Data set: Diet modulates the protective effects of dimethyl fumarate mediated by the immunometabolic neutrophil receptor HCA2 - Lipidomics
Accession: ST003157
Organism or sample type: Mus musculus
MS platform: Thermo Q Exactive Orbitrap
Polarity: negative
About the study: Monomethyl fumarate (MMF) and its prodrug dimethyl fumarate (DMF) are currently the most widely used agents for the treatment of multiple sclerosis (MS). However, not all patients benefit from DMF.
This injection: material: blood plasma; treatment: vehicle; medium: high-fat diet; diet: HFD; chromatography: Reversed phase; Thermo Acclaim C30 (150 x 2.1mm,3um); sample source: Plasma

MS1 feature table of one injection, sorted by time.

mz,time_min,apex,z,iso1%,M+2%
391.213,1.54,8.6e4,-,-,-
331.122,1.54,6.8e4,-,-,-
483.152,1.54,6.5e4,-,-,-
351.218,1.54,4.7e4,-,-,-
405.228,1.54,4.3e4,-,-,-
353.011,1.54,3.9e4,-,-,-
331.192,1.57,2.6e5,1,21,-
453.286,1.57,7.4e4,1,38,-
580.326,1.57,6.0e4,1,34,-
435.239,1.57,4.7e4,-,-,-
305.143,1.57,4.0e4,-,-,-
498.290,1.59,6.4e5,1,29,5
407.280,1.59,4.9e5,1,28,-
556.326,1.59,2.3e5,1,32,-
496.305,1.59,1.2e5,1,21,-
403.270,1.59,1.0e5,1,26,71
498.931,1.59,7.2e4,-,-,-
401.255,1.59,6.7e4,-,-,-
284.158,1.59,5.2e4,-,-,-
291.083,1.59,5.1e4,-,-,-
519.150,1.59,4.9e4,-,-,-
345.171,1.59,4.5e4,-,-,-
520.305,1.59,3.8e4,-,-,-
497.168,1.61,4.2e5,1,28,10
419.079,1.61,2.6e5,1,18,7
309.041,1.61,2.6e5,1,7,21
365.024,1.61,2.0e5,-,-,-
427.170,1.61,1.7e5,1,27,-
367.021,1.61,8.0e4,-,-,-
295.109,1.61,7.5e4,1,22,-
270.171,1.61,4.7e4,-,-,-
429.250,1.61,4.3e4,-,-,-
333.207,1.61,4.2e4,-,-,-
395.244,1.66,4.7e5,1,21,4
393.229,1.66,9.1e4,-,-,-
309.171,1.66,8.5e4,1,19,-
313.239,1.70,1.5e5,1,24,-
431.221,1.70,8.8e4,1,30,30
295.155,1.70,5.4e4,-,-,-
511.183,1.70,4.4e4,-,-,-
327.182,1.70,4.0e4,-,-,-
267.114,1.74,2.4e5,1,21,-
311.223,1.74,1.1e5,-,-,-
457.214,1.74,4.1e4,1,25,81
257.177,1.77,1.7e5,1,16,-
349.239,1.77,9.9e4,1,20,-
348.234,1.77,8.1e4,-,-,-
341.197,1.77,7.2e4,1,20,-
319.192,1.77,4.7e4,-,-,-
420.219,1.79,2.6e5,1,29,-
263.166,1.79,5.6e4,1,19,-
484.269,1.79,5.1e4,-,-,-
281.176,1.81,1.4e5,1,16,-
269.176,1.81,6.6e4,1,17,-
634.154,1.81,3.9e4,1,35,-
584.359,1.83,4.2e4,1,35,-
445.297,1.83,3.8e4,1,29,-
685.290,1.90,5.3e4,1,45,-
499.286,1.92,4.4e4,1,30,-
534.285,1.92,4.0e4,1,41,-
283.192,1.94,4.4e5,1,17,-
295.192,1.94,2.1e5,1,21,-
277.181,1.94,1.8e5,1,17,-
403.066,1.94,7.5e4,1,18,-
375.255,1.94,6.6e4,1,25,-
413.191,1.94,4.4e4,-,-,-
377.162,1.97,1.2e5,1,15,-
333.136,1.97,6.2e4,1,15,16
321.207,1.97,5.6e4,1,27,-
350.126,1.97,4.7e4,-,-,-
323.107,1.97,4.5e4,-,-,-
297.153,1.99,4.9e5,1,18,5
377.270,2.05,3.5e5,1,25,4
309.207,2.07,1.1e5,-,-,-
485.070,2.07,9.7e4,1,30,11
610.316,2.16,8.0e4,1,33,-
550.295,2.16,5.6e4,1,24,-
327.180,2.18,6.0e4,-,-,-
309.174,2.21,6.3e5,1,14,-
315.254,2.21,1.5e5,1,26,-
285.207,2.23,1.4e5,1,21,-
393.172,2.23,6.4e4,-,-,-
501.301,2.23,5.9e4,-,-,-
420.243,2.23,4.9e4,-,-,-
526.295,2.23,4.6e4,-,-,-
536.300,2.25,2.3e5,-,-,-
379.156,2.25,9.5e4,-,-,-
761.506,2.25,8.6e4,-,-,-
606.341,2.25,8.1e4,1,48,-
295.228,2.25,7.0e4,-,-,-
643.290,2.25,5.5e4,-,-,-
431.316,2.25,4.9e4,-,-,-
502.274,2.25,4.7e4,-,-,-
476.278,2.25,4.5e4,-,-,-
452.278,2.28,5.6e5,1,25,-
315.042,2.28,1.6e5,-,-,-
630.303,2.28,1.6e5,-,-,-
580.287,2.28,1.2e5,-,-,-
698.290,2.28,9.2e4,-,-,-
687.277,2.28,7.8e4,-,-,-
648.275,2.28,5.4e4,-,-,-
552.288,2.28,4.6e4,-,-,-
335.223,2.28,4.5e4,-,-,-
311.223,2.33,2.0e5,-,-,-
277.217,2.33,1.2e5,-,-,-
595.289,2.37,7.1e5,-,-,-
353.200,2.37,6.7e5,-,-,-
429.300,2.40,3.1e5,-,-,-
606.302,2.40,2.6e5,-,-,-
680.318,2.45,6.8e5,-,-,-
327.233,2.45,5.4e5,-,-,-
397.226,2.45,4.9e5,-,-,-
700.305,2.78,6.8e5,-,-,-
571.288,2.78,3.2e5,-,-,-
1127.649,2.84,5.1e5,1,54,-
305.248,2.88,3.6e5,-,-,-
1554.993,2.88,3.4e5,-,-,-
492.310,2.88,2.5e5,-,-,-
1177.664,2.91,7.0e5,1,51,-
676.305,2.91,7.0e5,1,20,-
329.248,2.91,6.5e5,1,27,-
682.333,2.91,5.3e5,1,24,-
337.205,2.91,3.9e5,-,-,-
1674.000,2.91,3.6e5,-,-,-
1245.650,2.91,3.3e5,-,-,-
597.304,2.91,2.8e5,-,-,-
1581.008,2.91,2.8e5,-,-,-
658.333,2.91,2.6e5,-,-,-
361.163,2.91,1.7e5,-,-,-
401.086,2.96,4.0e5,-,-,-
658.372,2.96,3.2e5,-,-,-
584.299,3.06,6.6e5,-,-,-
481.257,3.10,7.1e5,-,-,-
1111.688,3.14,6.9e5,-,-,-
1080.689,3.14,6.7e5,-,-,-
2549.651,3.14,5.8e5,-,-,-
1197.653,3.24,4.0e5,-,-,-
556.318,3.30,6.9e5,-,-,-
1162.723,3.30,6.1e5,-,-,-
641.377,3.30,3.0e5,-,-,-
544.345,3.35,7.1e5,-,-,-
702.321,3.35,6.0e5,-,-,-
484.331,3.35,5.6e5,-,-,-
553.325,3.35,2.7e5,-,-,-
524.335,3.44,6.5e5,1,27,-
770.307,3.44,2.2e5,-,-,-
1970.199,3.44,1.8e5,1,94,59
2015.225,3.44,1.5e5,-,-,-
464.314,3.48,4.2e5,1,32,-
653.406,3.48,3.3e5,1,44,-
660.349,3.48,2.0e5,-,-,-
1882.144,3.48,1.8e5,1,123,-
1926.170,3.48,1.7e5,1,110,-
307.264,3.48,1.6e5,-,-,-
496.304,3.48,1.3e5,-,-,-
701.427,3.48,9.0e4,-,-,-
1797.105,3.48,5.5e4,-,-,-
614.346,3.48,4.5e4,-,-,-
1838.118,3.53,2.4e5,1,112,54
1794.096,3.53,2.2e5,1,86,-
728.336,3.53,8.3e4,-,-,-
1750.069,3.57,2.5e5,-,-,-
1706.043,3.57,1.7e5,1,108,51
642.377,3.57,1.5e5,-,-,-
1662.016,3.57,1.5e5,1,120,-
582.356,3.57,1.4e5,-,-,-
594.338,3.57,1.4e5,-,-,-
391.285,3.57,1.0e5,-,-,-
562.314,3.57,6.4e4,-,-,-
1135.509,3.57,5.9e4,-,-,-
347.295,3.57,4.9e4,-,-,-
436.283,3.62,6.8e5,1,22,-
622.333,3.62,3.4e5,1,25,-
1123.509,3.62,1.9e5,1,70,-
690.321,3.62,1.8e5,1,45,-
600.167,3.62,1.6e5,1,26,-
269.248,3.62,1.5e5,-,-,-
1617.990,3.62,1.3e5,1,111,43
812.107,3.62,9.5e4,-,-,-
1095.516,3.62,7.8e4,-,-,-
662.326,3.62,6.4e4,-,-,-
378.241,3.62,5.9e4,-,-,-
544.317,3.62,4.9e4,-,-,-
885.136,3.62,4.2e4,-,-,-
558.172,3.62,3.9e4,-,-,-
674.184,3.67,5.3e5,1,45,8
658.173,3.67,4.2e5,1,36,-
1289.388,3.67,3.8e5,1,68,33
1227.335,3.67,2.9e5,1,90,-
568.177,3.67,2.5e5,1,44,-
636.144,3.67,2.3e5,1,36,-
494.288,3.67,2.0e5,1,26,-
413.306,3.67,1.9e5,-,-,-
540.162,3.67,1.7e5,-,-,-
740.108,3.67,1.6e5,-,-,-
1247.339,3.67,1.6e5,1,91,33
1191.497,3.67,1.5e5,-,-,-
632.172,3.67,1.5e5,1,33,-
585.159,3.67,1.3e5,-,-,-
1245.325,3.67,1.2e5,1,100,-
